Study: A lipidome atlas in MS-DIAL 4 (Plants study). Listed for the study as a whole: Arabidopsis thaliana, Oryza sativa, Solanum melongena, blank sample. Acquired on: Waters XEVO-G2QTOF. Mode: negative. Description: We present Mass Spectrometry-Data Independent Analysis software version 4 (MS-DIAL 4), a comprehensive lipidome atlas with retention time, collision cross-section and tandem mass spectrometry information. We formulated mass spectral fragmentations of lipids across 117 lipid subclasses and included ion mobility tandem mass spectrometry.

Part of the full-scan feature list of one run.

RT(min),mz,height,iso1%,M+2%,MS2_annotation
5.84,900.670,9.6e2,-,-,
5.84,180.840,9.1e2,-,-,
5.84,886.664,8.4e2,-,-,
5.85,869.655,2.7e3,-,-,
5.85,800.622,8.4e2,-,-,
5.86,100.933,2.6e3,-,-,
5.86,158.976,3.1e3,-,-,
5.86,871.635,1.5e3,55,-,
5.86,671.469,8.4e2,-,-,
5.87,888.673,1.4e3,54,-,
5.87,881.654,5.3e3,53,-,
5.89,1007.735,1.2e3,68,-,
5.90,844.629,8.2e2,-,-,
5.91,831.639,6.8e3,59,13,
5.91,718.614,2.0e3,38,42,
5.93,857.655,2.7e4,57,20,
5.93,728.643,6.4e3,48,-,C43H86NO7-
5.93,847.626,1.9e3,62,73,
5.93,745.633,1.7e3,62,-,
5.93,874.647,1.3e3,-,-,
5.98,710.634,1.7e4,53,14,
5.98,898.702,2.9e3,59,-,
6.00,740.643,1.2e4,43,12,C44H86NO7-
6.00,824.610,4.1e3,53,-,
6.00,854.622,3.9e3,64,25,
6.00,914.690,3.8e3,58,17,
6.00,730.612,3.8e3,41,38,
6.00,757.632,3.6e3,37,-,
6.00,727.625,2.5e3,-,-,
6.00,700.604,2.3e3,29,47,
6.00,694.643,1.1e3,37,-,
6.00,780.628,9.1e2,-,-,
6.01,883.671,1.4e4,55,20,
6.01,873.644,1.2e3,-,-,
6.01,701.605,1.1e3,-,-,
6.04,826.637,1.5e4,50,15,C47H90NO8P [M-H]-
6.04,914.695,3.5e3,63,18,
6.04,915.694,2.3e3,28,-,
6.04,1027.750,1.6e3,68,34,
6.04,599.566,1.2e3,-,-,
6.05,644.567,4.2e3,-,-,
6.05,900.665,8.6e2,58,-,
6.06,845.654,5.1e3,53,-,
6.06,587.506,2.3e3,-,-,
6.06,1053.763,1.1e3,55,-,
6.08,983.736,2.5e3,71,22,
6.08,598.563,1.9e3,-,-,
6.09,764.616,2.4e3,-,-,
6.09,517.464,1.2e3,-,-,
6.09,912.724,8.6e2,-,-,
6.11,857.655,1.4e4,61,-,
6.11,765.620,2.0e3,23,-,
6.11,912.707,1.2e3,-,-,
6.15,869.564,8.8e3,64,22,
6.16,713.655,1.1e3,-,-,
6.17,957.717,8.6e2,54,-,
6.18,871.670,1.1e3,56,-,
6.19,712.648,1.7e3,-,-,
6.22,1003.750,2.1e3,70,28,
6.22,851.637,1.1e3,82,-,
6.23,859.670,3.5e4,58,20,
6.23,771.651,4.5e3,57,-,
6.23,724.648,3.2e3,43,-,
6.23,792.687,1.1e3,-,-,
6.23,793.680,9.3e2,-,-,
6.23,838.640,8.9e2,-,-,
6.25,754.659,2.1e4,55,15,C45H88NO7-
6.25,868.636,5.9e3,66,-,
6.25,744.631,5.6e3,49,41,
6.25,771.647,5.2e3,49,-,
6.25,708.653,1.7e3,68,-,
6.25,876.661,1.3e3,60,-,
6.26,849.644,2.2e3,58,-,
6.27,587.509,9.3e2,-,-,
6.29,1029.765,5.3e3,68,-,
6.29,840.653,2.3e3,67,-,
6.29,911.686,1.8e3,56,-,
6.30,928.700,1.3e3,-,-,
6.31,959.736,1.7e3,62,39,
6.34,176.843,1.1e3,-,-,
6.34,870.623,8.3e2,-,-,
6.35,828.654,9.6e2,71,-,
6.36,916.705,1.6e3,47,-,
6.36,1056.773,1.4e3,41,-,
6.37,1055.781,1.1e3,-,-,
6.38,873.684,1.4e3,67,-,
6.39,1056.790,8.3e2,-,-,
6.40,903.682,8.5e2,-,-,
6.41,875.661,1.6e3,-,-,
6.41,758.651,1.2e3,-,-,
6.41,871.648,8.7e2,-,-,
6.41,902.682,8.6e2,-,-,
6.41,885.685,9.2e3,65,26,
6.41,591.539,3.7e3,48,12,
6.41,768.675,2.4e3,-,-,
6.41,746.645,1.3e3,-,-,
6.41,180.841,8.4e2,-,-,
6.42,756.676,2.8e3,60,-,
6.43,773.667,1.2e3,41,-,
6.43,757.672,1.1e3,-,-,
